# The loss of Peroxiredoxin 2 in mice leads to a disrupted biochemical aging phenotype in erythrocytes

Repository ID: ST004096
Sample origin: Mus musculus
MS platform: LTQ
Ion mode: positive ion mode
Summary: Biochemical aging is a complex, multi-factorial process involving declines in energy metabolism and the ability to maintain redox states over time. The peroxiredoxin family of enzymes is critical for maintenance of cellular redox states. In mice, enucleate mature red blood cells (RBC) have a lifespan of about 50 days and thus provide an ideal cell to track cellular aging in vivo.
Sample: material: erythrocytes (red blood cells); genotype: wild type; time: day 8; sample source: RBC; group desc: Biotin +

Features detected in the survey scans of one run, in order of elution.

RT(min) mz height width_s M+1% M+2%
5.45 576.1 2.7e4 8 - -
5.45 801.5 2.4e4 4 - -
5.45 495.2 2.3e4 8 - -
5.45 672.6 2.3e4 3 - -
5.45 652.6 2.1e4 3 - -
5.46 722.5 7.5e4 2 50 -
5.46 445.2 7.0e4 5 - -
5.46 468.1 6.4e4 6 - -
5.46 486.1 4.6e4 3 - -
5.46 727.5 3.9e4 5 - -
5.46 779.2 2.9e4 6 - -
5.46 641.6 2.6e4 7 - -
5.46 662.6 2.1e4 4 - -
5.46 220.1 1.8e4 2 - -
5.46 900.2 1.8e4 6 - -
5.46 540.2 1.6e4 3 - -
5.46 714.0 1.4e4 2 - -
5.46 737.3 1.4e4 3 - -
5.46 678.3 7.4e4 2 - -
5.46 679.4 7.2e4 2 43 -
5.46 379.3 6.4e4 4 - -
5.46 408.2 4.2e4 5 - -
5.46 553.4 4.0e4 2 - -
5.46 640.5 3.7e4 2 - -
5.46 868.5 2.5e4 3 - -
5.46 758.7 2.4e4 4 - -
5.46 684.5 2.2e4 4 - -
5.46 614.2 1.9e4 4 - -
5.46 466.7 1.6e4 2 - -
5.47 595.4 7.7e4 2 25 -
5.47 835.6 5.5e4 7 - -
5.47 639.6 4.5e4 2 - -
5.47 550.4 4.4e4 2 - -
5.47 869.8 3.7e4 3 - -
5.47 499.5 3.6e4 3 - -
5.47 510.4 3.0e4 6 - -
5.47 771.4 3.0e4 7 - -
5.47 423.3 3.0e4 10 - -
5.47 601.4 2.6e4 2 - -
5.47 613.0 2.4e4 5 - -
5.47 860.5 2.4e4 7 - -
5.47 872.6 2.1e4 6 - -
5.47 741.4 1.8e4 3 - -
5.47 466.0 1.8e4 2 - -
5.47 913.0 1.7e4 2 - -
5.47 593.4 1.6e4 6 - -
5.47 629.5 7.5e4 4 52 -
5.47 200.2 7.0e4 8 - -
5.47 784.5 6.9e4 9 - -
5.47 511.9 6.8e4 3 48 -
5.47 831.8 6.6e4 1 - -
5.47 326.2 5.4e4 2 - -
5.47 628.4 4.5e4 4 - -
5.47 718.6 4.0e4 4 54 -
5.47 748.5 3.5e4 4 - -
5.47 160.3 3.2e4 16 - -
5.47 176.2 2.5e4 6 - -
5.47 823.6 2.1e4 5 - -
5.47 716.2 2.1e4 5 - -
5.47 620.5 1.9e4 6 - -
5.47 570.3 1.7e4 4 - -
5.48 322.3 7.0e4 4 - -
5.48 778.3 6.5e4 2 - -
5.48 407.4 5.9e4 5 - -
5.48 202.1 5.4e4 48 - -
5.48 509.5 5.2e4 3 - -
5.48 578.5 5.1e4 2 51 -
5.48 780.4 3.5e4 15 - -
5.48 310.2 3.3e4 5 - -
5.48 364.2 3.0e4 5 - -
5.48 729.5 2.5e4 9 - -
5.48 717.0 2.4e4 2 - -
5.48 592.3 2.0e4 7 - -
5.48 153.2 1.8e4 4 - -
5.48 625.9 1.3e4 2 - -
5.48 250.3 1.2e4 2 - -
5.49 504.2 6.9e4 2 - -
5.49 365.2 5.4e4 2 - -
5.49 375.3 4.6e4 4 - -
5.49 505.2 4.0e4 2 - -
5.49 483.2 3.8e4 4 - -
5.49 852.5 3.4e4 4 - -
5.49 179.1 2.6e4 19 - -
5.49 612.0 2.1e4 3 - -
5.49 883.9 1.7e4 4 - -
5.49 706.4 1.3e4 5 - -
5.50 321.2 5.3e4 4 - -
5.50 646.4 3.4e4 4 - -
5.50 878.4 1.9e4 13 - -
5.50 879.7 1.8e4 2 - -
5.50 303.2 5.9e4 2 - -
5.50 623.3 3.2e4 4 46 -
5.50 268.2 3.0e4 25 - -
5.50 104.2 2.7e4 12 - -
5.50 880.5 2.6e4 4 - -
5.50 575.5 2.4e4 4 - -
5.50 648.4 2.3e4 4 - -
5.50 560.2 2.0e4 7 - -
5.50 248.2 1.8e4 3 - -
5.50 132.2 1.7e4 9 - -
5.51 200.9 7.8e4 26 - -
5.51 410.9 5.2e4 4 - -
5.51 607.4 4.4e4 2 62 -
5.51 842.7 3.2e4 2 - -
5.51 604.3 2.6e4 4 - -
5.51 487.4 2.3e4 4 - -
5.51 844.5 2.1e4 4 - -
5.51 247.2 1.5e4 4 - -
5.51 518.3 7.9e4 2 - -
5.51 434.5 6.8e4 5 - -
5.51 723.1 2.9e4 4 - -
5.51 290.2 2.4e4 6 - -
5.51 866.6 1.5e4 2 - -
5.52 610.3 4.0e4 2 - -
5.52 390.3 3.2e4 3 - -
5.52 485.2 3.1e4 7 - -
5.52 664.4 2.7e4 8 - -
5.52 612.5 2.4e4 4 - -
5.52 616.2 2.2e4 10 - -
5.52 676.5 1.9e4 3 - -
5.52 260.1 1.6e4 8 - -
5.52 499.2 1.3e4 2 - -
5.53 412.3 6.7e4 4 - -
5.53 804.7 6.3e4 2 - -
5.53 409.9 5.4e4 5 - -
5.53 825.7 5.3e4 5 - -
5.53 403.8 5.0e4 2 - -
5.53 826.7 4.7e4 3 82 -
5.53 622.3 3.7e4 9 - -
5.53 847.7 2.9e4 2 77 -
5.53 808.9 2.6e4 4 - -
5.53 446.4 2.5e4 6 - -
5.53 261.3 2.1e4 10 - -
5.53 437.3 2.1e4 7 - -
5.53 488.3 1.6e4 4 - -
5.53 221.2 1.1e4 4 - -
5.54 522.4 7.6e4 2 - -
5.54 594.3 4.4e4 3 53 -
5.54 306.4 3.8e4 6 - -
5.54 644.4 2.9e4 4 - -
5.54 233.2 1.5e4 4 - -
5.54 264.3 1.4e4 6 - -
5.54 552.3 7.9e4 3 - -
5.54 544.4 7.4e4 2 33 -
5.54 411.7 6.7e4 9 - -
5.54 333.2 6.6e4 2 29 -
5.54 636.5 5.4e4 4 43 -
5.54 854.4 5.1e4 4 - -
5.54 824.7 5.0e4 2 - -
5.54 663.4 4.8e4 5 - -
5.54 177.0 4.2e4 33 - -
5.54 648.3 4.2e4 1 61 -
5.54 904.7 3.7e4 2 - -
5.54 823.8 3.6e4 3 - -
5.54 556.3 3.5e4 11 - -
5.54 840.4 3.3e4 3 - -
5.54 781.5 3.1e4 5 - -
5.54 638.6 3.0e4 4 - -
5.54 903.4 2.9e4 5 - -
5.54 861.4 2.6e4 12 67 -
5.54 586.2 2.6e4 7 - -
5.54 690.3 2.3e4 6 - -
5.54 887.1 2.3e4 6 - -
5.54 388.2 2.3e4 6 - -
5.54 902.3 2.1e4 7 - -
5.54 281.2 2.1e4 7 - -
5.54 250.2 2.0e4 3 - -
5.54 193.1 2.0e4 9 - -
5.54 886.3 1.9e4 3 - -
5.54 493.5 1.9e4 5 - -
5.54 748.7 1.8e4 3 - -
5.54 219.1 1.5e4 4 - -
5.54 252.2 1.1e4 10 - -
5.54 669.7 1.1e4 3 - -
5.55 335.2 7.9e4 2 - -
5.55 680.1 6.3e4 4 64 -
5.55 806.5 6.2e4 4 48 -
5.55 728.4 6.1e4 2 - -
5.55 323.3 5.8e4 8 - -
5.55 821.6 5.7e4 3 41 -
5.55 820.6 5.6e4 2 - -
5.55 378.5 5.3e4 2 - -
5.55 365.5 5.0e4 4 - -
5.55 408.3 4.9e4 5 - -
5.55 517.6 4.5e4 2 - -
5.55 798.5 4.3e4 7 47 -
5.55 512.4 4.3e4 2 - -
5.55 802.6 4.2e4 3 67 -
5.55 698.1 3.9e4 6 72 -
5.55 808.4 3.9e4 2 - -
5.55 743.4 3.9e4 2 - -
5.55 900.2 3.6e4 2 - -
5.55 750.5 3.6e4 2 - -
5.55 842.1 3.5e4 2 - -
5.55 533.3 3.4e4 7 - -
5.55 780.0 3.1e4 3 - -
5.55 213.1 2.7e4 10 - -
5.55 377.3 2.7e4 8 - -
5.55 542.3 2.4e4 10 - -
5.55 294.2 2.4e4 9 - -
5.55 578.4 2.3e4 3 - -
5.55 348.3 2.2e4 4 - -
5.55 686.6 2.0e4 2 - -
5.55 249.2 1.6e4 6 - -
5.55 868.5 1.2e4 5 - -
5.56 399.2 4.9e4 3 - -
5.56 372.3 3.1e4 5 - -
5.56 369.5 2.9e4 4 - -
5.56 351.3 2.8e4 4 - -
5.56 667.2 2.2e4 6 - -
5.56 630.9 1.9e4 3 - -
5.56 890.2 1.4e4 3 - -
5.56 551.2 1.2e4 3 - -
5.56 665.5 7.2e4 3 - -
5.56 341.2 6.9e4 2 - -
5.56 424.2 6.5e4 2 - -
5.56 362.2 5.8e4 4 - -
5.56 434.9 4.4e4 2 - -
5.56 305.2 4.4e4 3 - -
5.56 339.2 3.8e4 4 - -
5.56 747.6 3.4e4 9 - -
5.56 843.5 2.5e4 2 - -
5.57 328.1 7.4e4 3 - -
5.57 870.3 3.4e4 3 - -
5.57 506.1 3.2e4 5 - -
5.57 415.5 3.1e4 5 - -
5.57 212.1 2.3e4 20 - -
5.57 892.7 2.3e4 4 - -
5.57 667.8 2.3e4 4 - -
5.57 352.3 2.1e4 5 - -
5.57 802.2 2.1e4 4 - -
5.57 291.3 2.0e4 10 - -
5.57 673.3 1.8e4 5 - -
5.57 131.2 1.7e4 13 - -
5.57 864.4 1.7e4 5 - -
5.57 525.2 1.6e4 4 - -
5.57 345.5 5.8e4 2 - -
5.57 366.2 5.3e4 3 - -
5.57 666.2 4.6e4 4 - -
5.57 540.3 2.2e4 4 - -
5.57 248.1 2.1e4 5 - -
5.57 869.4 2.1e4 5 - -
5.57 163.2 1.9e4 5 - -
5.57 572.2 1.8e4 5 - -
5.57 237.2 1.8e4 6 - -
5.57 693.4 1.8e4 4 - -
5.57 510.0 1.7e4 2 - -
5.57 894.3 1.5e4 5 - -
5.58 793.4 4.3e4 3 - -
5.58 522.3 4.3e4 2 - -
5.58 558.5 3.5e4 4 - -
5.58 160.3 3.0e4 2 - -
5.58 509.1 2.0e4 6 - -
5.58 230.1 1.8e4 3 - -
5.58 220.0 1.6e4 6 - -
5.58 296.2 1.6e4 3 - -
5.58 504.5 1.3e4 7 - -
5.59 694.4 6.8e4 3 - -
5.59 498.2 6.2e4 4 - -
5.59 688.4 3.5e4 2 - -
5.59 648.3 2.8e4 3 - -
5.59 524.1 2.3e4 3 - -
5.59 672.4 2.1e4 5 - -
5.59 702.3 2.1e4 6 - -
5.59 801.1 2.1e4 2 - -
5.59 231.1 2.0e4 4 - -
5.59 414.4 1.9e4 2 - -
5.59 677.6 1.2e4 5 - -
5.59 805.3 3.0e4 5 - -
5.59 831.6 2.9e4 3 - -
5.59 825.7 2.8e4 3 - -
5.59 233.4 2.3e4 3 - -
5.59 703.4 2.0e4 4 - -
5.59 738.5 1.9e4 2 - -
5.59 714.1 1.8e4 3 - -
5.59 842.6 1.6e4 3 - -
5.59 670.7 1.6e4 3 - -
5.59 823.4 1.6e4 7 - -
5.59 591.5 1.4e4 7 - -
5.59 141.2 1.0e4 14 - -
5.59 521.1 1.0e4 4 - -
5.60 695.2 5.8e4 2 - -
5.60 697.6 4.4e4 5 62 -
5.60 736.5 4.1e4 4 41 -
5.60 697.0 3.6e4 4 - -
5.60 479.1 3.1e4 2 - -
5.60 839.6 2.8e4 4 - -
5.60 807.1 2.7e4 3 - -
5.60 494.2 2.6e4 4 - -
5.60 815.3 2.2e4 3 - -
5.60 803.0 2.1e4 2 - -
5.60 630.2 1.7e4 3 - -
5.60 750.1 1.7e4 4 - -
5.61 704.5 4.1e4 3 47 -
5.61 801.5 2.7e4 4 - -
5.61 715.4 2.7e4 9 - -
5.61 406.4 2.1e4 3 - -
5.61 616.3 1.6e4 3 - -
5.61 476.4 1.6e4 3 - -
5.61 143.1 1.4e4 6 - -
5.61 475.2 1.4e4 2 - -
5.61 905.2 1.4e4 6 - -
5.61 741.7 1.3e4 6 - -
5.61 751.7 1.3e4 3 - -
5.61 613.4 1.1e4 3 - -
5.61 411.8 3.7e4 8 - -
5.61 876.3 3.6e4 6 - -
5.61 676.4 3.0e4 2 - -
5.61 403.3 2.3e4 6 - -
5.61 609.4 1.8e4 4 - -
5.61 242.2 1.8e4 11 - -
5.61 882.6 1.7e4 4 - -
5.61 885.5 1.6e4 2 73 -
5.61 710.7 1.2e4 5 - -
5.62 792.4 4.7e4 8 - -
5.62 404.3 4.7e4 2 - -
5.62 830.5 2.3e4 7 - -
5.62 247.1 1.7e4 6 - -
5.62 658.2 1.4e4 4 - -
5.63 725.7 5.9e4 3 - -
5.63 730.7 4.5e4 2 - -
5.63 271.2 4.0e4 2 - -
5.63 570.4 3.6e4 3 - -
5.63 708.4 3.0e4 4 - -
5.63 729.1 2.9e4 5 - -
5.63 176.1 2.7e4 7 - -
5.63 483.5 2.3e4 5 - -
5.63 539.3 1.8e4 2 - -
5.63 726.3 6.4e4 3 - -
5.63 470.2 5.5e4 2 - -
5.63 890.4 5.4e4 2 - -
5.63 900.5 4.8e4 3 - -
5.63 889.4 4.5e4 2 - -
5.63 484.2 4.2e4 4 - -
5.63 888.4 1.8e4 3 - -
5.63 277.4 1.8e4 5 - -
5.63 319.3 1.6e4 5 - -
5.63 614.4 1.3e4 3 - -
5.64 453.5 4.0e4 4 - -
5.64 526.2 3.8e4 3 - -
5.64 547.3 2.9e4 5 - -
5.64 854.7 2.2e4 3 - -
5.64 543.4 2.2e4 4 - -
5.64 569.2 1.9e4 4 - -
5.64 880.4 1.7e4 3 - -
5.64 655.8 1.7e4 3 - -
5.64 524.4 1.5e4 4 - -
5.64 717.7 1.5e4 5 - -
5.64 519.4 1.5e4 3 - -
5.64 610.1 1.4e4 5 - -
5.64 666.4 1.4e4 2 - -
5.64 712.2 1.4e4 3 - -
5.64 930.3 9.1e3 6 - -
5.65 205.1 7.4e4 40 - -
5.65 282.3 4.1e4 2 - -
5.65 850.3 3.6e4 3 - -
5.65 532.3 2.1e4 3 - -
5.65 540.1 2.0e4 2 - -
5.65 862.5 1.9e4 3 - -
5.65 433.6 1.8e4 4 - -
5.65 487.4 1.8e4 7 - -
5.65 116.1 1.6e4 3 - -
5.65 262.2 1.4e4 8 - -
5.65 256.3 4.1e4 3 - -
5.65 877.5 3.3e4 5 - -
5.65 739.9 3.1e4 2 - -
5.65 336.7 2.8e4 7 - -
5.65 368.5 2.5e4 3 - -
5.65 743.5 2.4e4 3 - -
5.65 410.3 2.2e4 2 - -
5.65 791.5 2.0e4 4 - -
5.65 724.9 1.9e4 2 - -
5.65 527.5 1.7e4 7 - -
5.65 906.8 1.6e4 2 - -
5.65 598.2 1.6e4 3 - -
5.65 465.8 1.6e4 5 - -
5.65 750.5 9.1e3 4 - -
5.66 329.3 5.4e4 3 - -
5.66 449.9 3.6e4 3 - -
5.66 828.3 3.3e4 3 - -
5.66 804.4 3.2e4 3 - -
5.66 399.3 3.1e4 3 - -
5.66 350.2 2.8e4 3 - -
5.66 744.0 2.6e4 4 - -
5.66 296.2 2.3e4 2 - -
5.66 737.5 2.1e4 2 - -
5.66 678.2 2.0e4 5 - -
5.66 586.3 1.8e4 2 - -
5.66 241.2 1.8e4 8 - -
5.66 860.4 1.8e4 5 - -
5.66 227.1 1.7e4 6 - -
5.66 415.3 1.5e4 3 - -
5.66 695.6 1.5e4 2 - -
5.66 436.7 1.5e4 3 - -
5.66 729.6 1.4e4 6 - -
5.66 577.4 1.1e4 3 - -
5.67 770.5 5.6e4 4 - -
5.67 738.3 4.1e4 1 - -
5.67 814.0 2.0e4 3 - -
5.67 861.4 1.7e4 3 - -
